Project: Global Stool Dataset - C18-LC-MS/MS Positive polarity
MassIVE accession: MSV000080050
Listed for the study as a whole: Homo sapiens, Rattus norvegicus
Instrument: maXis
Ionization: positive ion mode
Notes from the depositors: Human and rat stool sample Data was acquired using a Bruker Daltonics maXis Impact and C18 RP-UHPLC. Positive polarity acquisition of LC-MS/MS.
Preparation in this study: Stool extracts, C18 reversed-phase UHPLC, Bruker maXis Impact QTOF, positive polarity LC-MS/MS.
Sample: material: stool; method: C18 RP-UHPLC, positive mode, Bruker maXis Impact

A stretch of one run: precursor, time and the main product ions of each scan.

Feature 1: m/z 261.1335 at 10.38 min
97.079 15
98.960 13
103.054 20
105.134 12
115.967 19
124.088 13
128.066 15
131.060 16
132.067 11
137.084 11
148.062 15
149.106 22
160.093 12
162.129 12
163.136 14
166.064 17
177.086 11
177.115 15
178.109 11
178.160 11
187.073 13
201.080 12
201.117 12
203.114 13
215.885 12
244.143 14
259.118 16
261.133 100

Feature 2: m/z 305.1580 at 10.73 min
80.053 13
120.930 7
130.065 8
133.072 7
133.102 7
136.080 8
147.098 9
160.085 7
163.069 6
164.925 7
182.941 7
187.092 8
189.104 7
196.945 7
198.130 8
204.181 7
232.104 8
235.109 7
246.196 7
253.908 7
256.169 10
259.896 7
262.138 6
262.170 8
278.124 7
291.104 6
303.145 14
305.160 100

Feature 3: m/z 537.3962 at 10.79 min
214.892 8
243.279 8
255.234 14
281.110 9
281.246 6
282.282 10
369.208 8
379.317 8
396.232 6
408.781 9
417.786 7
498.267 7
516.407 6
534.329 8
534.439 7
535.332 5
535.487 8
537.394 100

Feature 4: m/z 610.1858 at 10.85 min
147.069 19
149.047 36
167.055 11
207.040 17
208.031 11
221.085 19
222.082 13
239.094 32
240.103 20
267.002 13
268.001 14
269.979 11
281.054 17
285.011 43
287.013 12
299.062 26
300.063 24
301.058 14
304.025 11
326.971 23
355.072 100
356.071 30
357.066 15
360.037 12
400.985 26
415.048 13
418.998 20
490.033 11

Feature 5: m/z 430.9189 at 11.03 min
90.978 63
148.932 5
155.064 6
158.966 100
176.974 7
177.007 6
184.083 7
188.073 7
212.124 5
226.054 5
226.955 56
227.044 7
227.955 5
228.094 5
244.143 5
256.014 6
268.061 8
269.066 9
294.054 6
294.944 6
295.016 7
295.091 5
301.150 6
315.094 6
346.198 5
352.120 6
365.123 5
373.101 6
